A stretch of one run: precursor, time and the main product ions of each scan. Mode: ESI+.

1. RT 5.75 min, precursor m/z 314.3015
**Major (> 40 %)** 296.2980
**Moderate (10–40 %)** 284.1704 / 105.0714 / 269.0956 / 225.1556 / 259.0068 / 296.1197 / 185.0284

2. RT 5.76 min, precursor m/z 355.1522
**Major (> 40 %)** 331.3011 / 331.1931 / 332.2041
**Moderate (10–40 %)** 332.3114 / 189.1133 / 295.1792 / 255.2323 / 213.0560 / 313.3184 / 353.1447 / 197.0789 / 303.2763 / 135.1207 / 221.1128 / 313.2885 / 217.0858 / 296.2215 / 334.9036 / 314.7940 / 311.1856 / 349.3055 / 230.1426 / 313.1779 / 353.2012 / 187.1495
**Minor (≤ 10 %)** 265.1532 / 95.0126

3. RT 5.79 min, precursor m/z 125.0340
**Major (> 40 %)** 108.0446

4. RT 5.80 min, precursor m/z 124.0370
**Major (> 40 %)** 124.0400
**Moderate (10–40 %)** 97.0992

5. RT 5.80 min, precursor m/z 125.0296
**Major (> 40 %)** 125.0694
**Moderate (10–40 %)** 124.0851 / 125.0357 / 124.0370

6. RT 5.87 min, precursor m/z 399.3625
**Major (> 40 %)** 296.2966
**Moderate (10–40 %)** 297.3031
**Minor (≤ 10 %)** 298.2602 / 239.2392 / 281.2520 / 233.0432 / 121.0965 / 168.0338 / 270.2778 / 357.1515 / 350.9606 / 324.9908 / 298.3179

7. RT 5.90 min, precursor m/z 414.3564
**Major (> 40 %)** 414.3529 / 295.2613
**Moderate (10–40 %)** 296.2681 / 412.2427
**Minor (≤ 10 %)** 289.2096 / 310.2899 / 311.1815 / 339.1485 / 412.1630 / 242.1899 / 213.1290 / 268.1124 / 369.0610

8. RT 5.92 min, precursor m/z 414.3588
**Major (> 40 %)** 414.3629 / 295.2662
**Moderate (10–40 %)** 267.1926 / 371.1886 / 412.2417 / 156.9881 / 296.2545 / 195.0429 / 211.0367 / 227.1051 / 187.0352 / 289.1681

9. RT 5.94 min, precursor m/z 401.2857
**Major (> 40 %)** 401.2908
**Moderate (10–40 %)** 296.2927
**Minor (≤ 10 %)** 152.0957 / 287.0716 / 283.2695 / 128.0669 / 280.0850 / 255.0111 / 369.2350 / 362.0121 / 180.0057 / 283.1154 / 297.3069 / 248.9971 / 298.3032 / 381.3488 / 324.0496 / 101.0701 / 225.1300

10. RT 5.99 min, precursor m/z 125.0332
**Major (> 40 %)** 125.0313
**Moderate (10–40 %)** 120.9751

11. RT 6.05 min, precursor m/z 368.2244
**Major (> 40 %)** 327.2023
**Moderate (10–40 %)** 328.1921 / 366.2485 / 92.0566 / 331.2250 / 259.1129 / 179.1010
**Minor (≤ 10 %)** 311.2140 / 257.1211 / 345.2059 / 329.1987 / 345.3869

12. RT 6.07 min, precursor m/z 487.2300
**Major (> 40 %)** 487.2321 / 419.1717
**Moderate (10–40 %)** 371.1610 / 182.0933 / 385.3119 / 277.0018 / 125.1001 / 306.9339 / 437.1802 / 370.9822 / 485.1837 / 379.0580 / 435.1778 / 469.0993 / 442.1884 / 285.2618 / 301.1944 / 387.2804 / 365.1378 / 252.1850 / 401.3695 / 426.1871 / 439.1909 / 443.1979 / 246.1412 / 451.3080 / 372.1692 / 402.1706
**Minor (≤ 10 %)** 420.1843 / 449.2924 / 397.3086 / 277.1264

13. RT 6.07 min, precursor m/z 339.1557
**Major (> 40 %)** 95.0880 / 295.0576 / 223.1056 / 296.1448 / 299.1555 / 337.0880 / 317.0975

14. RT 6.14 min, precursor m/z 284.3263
**Major (> 40 %)** 284.3282
**Moderate (10–40 %)** 169.1630 / 133.1073
**Minor (≤ 10 %)** 193.0851 / 249.2265 / 205.0173 / 250.9917

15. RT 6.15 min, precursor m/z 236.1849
**Major (> 40 %)** 230.9525 / 163.4172

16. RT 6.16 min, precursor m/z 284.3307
**Major (> 40 %)** 284.3339
**Minor (≤ 10 %)** 76.0378 / 208.9336 / 255.1508 / 241.1267 / 209.0753

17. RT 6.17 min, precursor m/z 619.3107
**Major (> 40 %)** 619.3126 / 540.0107 / 477.9897
**Moderate (10–40 %)** 245.9365 / 290.9378 / 558.0220 / 331.9556 / 393.9761 / 269.9369 / 455.9856 / 247.9313 / 475.9934 / 292.9232 / 288.9367 / 351.9654 / 191.9630 / 414.0028 / 352.9486 / 413.9769 / 415.9779 / 229.9219 / 268.9279 / 287.9436 / 243.9355 / 227.9369 / 244.9294 / 311.9389 / 499.3700 / 170.9727 / 267.9523 / 248.9117 / 456.2189 / 291.9449 / 207.9846 / 249.9291 / 274.9361

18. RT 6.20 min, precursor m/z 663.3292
**Major (> 40 %)** 663.3362
**Moderate (10–40 %)** 543.3788 / 309.2790
**Minor (≤ 10 %)** 215.1352 / 311.1826 / 197.1262 / 306.1674 / 454.2632 / 310.2636 / 338.2056 / 502.1386 / 576.2659 / 657.3549 / 417.1118 / 622.0510 / 645.3915 / 374.1676 / 559.1915 / 643.3702 / 561.3619 / 177.1046 / 629.4032 / 491.2582 / 581.3854 / 661.4320 / 414.2356 / 358.2748 / 544.3851

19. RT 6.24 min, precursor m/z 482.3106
**Major (> 40 %)** 283.2623 / 482.3122 / 284.2642
**Moderate (10–40 %)** 319.1449 / 165.1297 / 193.0487 / 291.1607 / 211.0904 / 303.0770 / 379.1406 / 169.0284 / 421.3348 / 199.2076 / 143.0793 / 400.3149 / 270.0416 / 217.1950 / 283.6969
**Minor (≤ 10 %)** 374.8273 / 438.2448 / 263.1157 / 243.2281

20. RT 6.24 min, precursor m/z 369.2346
**Major (> 40 %)** 107.0695
**Moderate (10–40 %)** 85.1045 / 289.2830 / 291.0620 / 367.1540 / 237.1088 / 336.3018 / 233.0363 / 113.1339 / 151.1410 / 261.1248 / 345.2213 / 346.2080 / 367.2540 / 311.2185
**Minor (≤ 10 %)** 297.2923 / 301.1292

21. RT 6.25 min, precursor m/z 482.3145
**Major (> 40 %)** 482.3153 / 283.2631
**Moderate (10–40 %)** 284.2690
**Minor (≤ 10 %)** 402.3519 / 121.0640 / 363.2073 / 200.0523 / 246.0972 / 140.0654 / 285.2745 / 337.2469 / 237.1875 / 214.0894 / 244.0843 / 402.1540 / 89.0613 / 227.0071 / 286.2647 / 403.3647 / 427.1589 / 479.3287

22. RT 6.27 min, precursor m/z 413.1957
**Major (> 40 %)** 297.2766 / 413.1933
**Moderate (10–40 %)** 411.0870 / 373.1590 / 354.2342
**Minor (≤ 10 %)** 142.9364 / 144.1059 / 359.2082 / 205.0842 / 396.2777 / 333.2383 / 349.1817 / 368.8818 / 271.1292 / 374.1503 / 309.2844 / 371.1629 / 301.1347

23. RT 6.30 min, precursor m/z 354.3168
**Major (> 40 %)** 354.3181 / 331.3072
**Moderate (10–40 %)** 313.2928 / 332.3164 / 111.1203 / 247.0473 / 208.2155 / 97.1023 / 263.2359 / 336.2917 / 117.0742 / 242.2008 / 95.0150 / 304.2312 / 333.2970 / 339.2037 / 245.2426 / 174.9850 / 304.0166
**Minor (≤ 10 %)** 349.3119

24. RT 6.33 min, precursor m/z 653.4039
**Major (> 40 %)** 653.3947
**Moderate (10–40 %)** 184.0738 / 305.2084 / 349.2242 / 175.1319 / 431.2276 / 131.0734 / 195.1163 / 633.3549 / 651.3085 / 350.2561 / 265.1668 / 267.1648 / 255.0537 / 416.2122 / 465.2701 / 298.1936 / 311.1545 / 320.1574 / 423.2620 / 177.1090 / 133.0821 / 203.1245 / 366.9908 / 421.3050 / 621.9568 / 366.2463 / 469.3206 / 197.1574 / 353.1750 / 463.2110 / 477.2599 / 570.3248 / 611.0110
**Minor (≤ 10 %)** 326.2364 / 650.3663

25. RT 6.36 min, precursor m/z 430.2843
**Major (> 40 %)** 428.3742 / 309.2766 / 310.2804
**Moderate (10–40 %)** 334.2999 / 333.3071
**Minor (≤ 10 %)** 325.3293 / 190.9532 / 350.3030 / 295.2582 / 99.0417 / 347.2097 / 393.3510 / 428.4597 / 311.2831 / 310.1745 / 428.0607 / 335.3017

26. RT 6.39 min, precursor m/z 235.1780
**Major (> 40 %)** 235.1778
**Moderate (10–40 %)** 86.0953
**Minor (≤ 10 %)** 149.1053 / 210.9577 / 87.0458

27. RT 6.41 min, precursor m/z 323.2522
**Major (> 40 %)** 323.2559
**Moderate (10–40 %)** 283.2618 / 135.1230 / 205.1932
**Minor (≤ 10 %)** 265.1887 / 221.1487 / 149.0907 / 251.2435 / 265.2478 / 193.0468 / 234.0172 / 263.0756 / 277.2100 / 321.1229 / 193.2029 / 284.2584

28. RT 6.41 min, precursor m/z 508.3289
**Major (> 40 %)** 309.2782 / 508.3286
**Moderate (10–40 %)** 91.0569 / 506.2240 / 244.0818 / 311.2722 / 369.1402 / 164.1318 / 506.4084 / 239.1529 / 293.1587 / 141.1671 / 166.9163 / 451.2087
**Minor (≤ 10 %)** 111.1122 / 458.2123 / 310.2770 / 355.2396 / 479.2664 / 449.3542 / 505.2900 / 435.2038 / 304.9868 / 438.2549 / 505.3353 / 168.0356 / 380.1526 / 366.1947

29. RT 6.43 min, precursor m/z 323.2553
**Major (> 40 %)** 323.2574
**Moderate (10–40 %)** 111.0539 / 93.0716 / 247.2442 / 307.2127 / 265.1016
**Minor (≤ 10 %)** 167.1422 / 97.1015 / 307.2743 / 266.2544

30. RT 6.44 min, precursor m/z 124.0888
**Major (> 40 %)** 124.0868
**Moderate (10–40 %)** 124.0406

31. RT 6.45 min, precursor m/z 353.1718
**Major (> 40 %)** 331.3036 / 353.1736
**Moderate (10–40 %)** 117.0712 / 332.3009 / 349.3047 / 313.2911 / 338.3477 / 191.1133 / 142.9533 / 335.2885 / 305.2046 / 121.0704 / 275.2408
**Minor (≤ 10 %)** 184.8632 / 351.1711 / 133.0823

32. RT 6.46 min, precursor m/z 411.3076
**Major (> 40 %)** 411.3064
**Moderate (10–40 %)** 109.0988 / 353.1746 / 310.2906 / 395.2820 / 224.1116 / 119.0468 / 95.0462 / 293.2636 / 309.2832
**Minor (≤ 10 %)** 311.2823 / 333.3231

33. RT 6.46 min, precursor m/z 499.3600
**Major (> 40 %)** 499.3620 / 421.3536
**Moderate (10–40 %)** 422.3665 / 239.1452 / 383.1787 / 485.3395 / 195.1171 / 395.1896 / 240.1532 / 384.2947 / 353.1862 / 270.1852 / 497.3090 / 95.0829 / 456.2059
**Minor (≤ 10 %)** 117.0822 / 464.3105 / 497.3510 / 354.1859 / 440.1785 / 274.2299 / 331.2284 / 412.1429 / 441.1311 / 495.9994 / 124.0352 / 229.1989 / 89.0695

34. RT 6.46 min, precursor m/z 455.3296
**Major (> 40 %)** 455.3342
**Moderate (10–40 %)** 412.1944
**Minor (≤ 10 %)** 239.1541 / 291.1977 / 422.3328 / 253.1887 / 285.8282 / 398.1709 / 437.3051 / 416.1018 / 257.0271 / 399.1574

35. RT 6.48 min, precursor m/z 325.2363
**Major (> 40 %)** 325.2376
**Minor (≤ 10 %)** 323.2701 / 291.2474 / 263.0894 / 286.2825 / 211.1419 / 303.2925

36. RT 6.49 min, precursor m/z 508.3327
**Major (> 40 %)** 508.3315 / 309.2790
**Moderate (10–40 %)** 177.0838 / 403.3441
**Minor (≤ 10 %)** 353.8723 / 433.1996 / 306.2090 / 236.1518 / 319.2426 / 487.2191 / 428.3734 / 455.3671 / 464.3859 / 285.1817 / 244.0847 / 193.1566 / 260.9826 / 389.2019 / 310.2810 / 487.0957 / 492.1775 / 483.2504 / 340.1676

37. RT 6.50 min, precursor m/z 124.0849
**Major (> 40 %)** 124.0874
**Moderate (10–40 %)** 124.0350
**Minor (≤ 10 %)** 123.0457

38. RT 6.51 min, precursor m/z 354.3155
**Major (> 40 %)** 331.3020 / 354.3167
**Moderate (10–40 %)** 95.0142 / 313.2894 / 332.3167 / 333.3051 / 178.1071 / 133.0680 / 117.0727 / 129.0738 / 113.0233 / 286.2556 / 118.0707 / 135.1136 / 338.2566 / 319.2131 / 97.0459 / 265.2357 / 97.0642 / 337.3144 / 352.1880
**Minor (≤ 10 %)** 251.2745 / 111.0619 / 158.9627 / 349.3182 / 120.0474 / 338.3456 / 239.2163 / 242.9484 / 261.2297 / 233.0042

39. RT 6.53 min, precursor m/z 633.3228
**Major (> 40 %)** 633.3257
**Minor (≤ 10 %)** 513.3738 / 222.1418 / 514.4006 / 247.1435 / 275.2060 / 465.2387 / 546.2881 / 613.3608 / 243.1180 / 239.0788 / 337.2330 / 322.2213 / 314.1729 / 418.2722 / 133.0830 / 613.4414 / 486.2976 / 321.2289 / 391.2162 / 267.2256 / 115.0721 / 175.1309 / 413.2366 / 473.3586 / 515.2526 / 425.3086 / 249.0733 / 237.1366 / 331.1657 / 631.3645 / 594.4195 / 614.4230 / 470.3338 / 597.4161 / 411.2911

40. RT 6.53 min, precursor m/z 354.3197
**Major (> 40 %)** 331.3004 / 354.3145
**Moderate (10–40 %)** 332.3056 / 314.2996 / 313.3013 / 312.2107 / 324.3407 / 251.2702 / 101.0441 / 97.1014 / 113.0728
**Minor (≤ 10 %)** 89.0468 / 149.0799 / 99.0625 / 212.1872 / 297.1729 / 227.2237 / 157.1194 / 304.9642 / 153.1663 / 230.1399 / 221.2258 / 333.3283 / 314.2253 / 251.1959

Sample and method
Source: Homo sapiens
Instrument: maXis
Preparation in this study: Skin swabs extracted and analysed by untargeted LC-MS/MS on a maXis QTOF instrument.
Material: skin swab
Clinical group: healthy
Study: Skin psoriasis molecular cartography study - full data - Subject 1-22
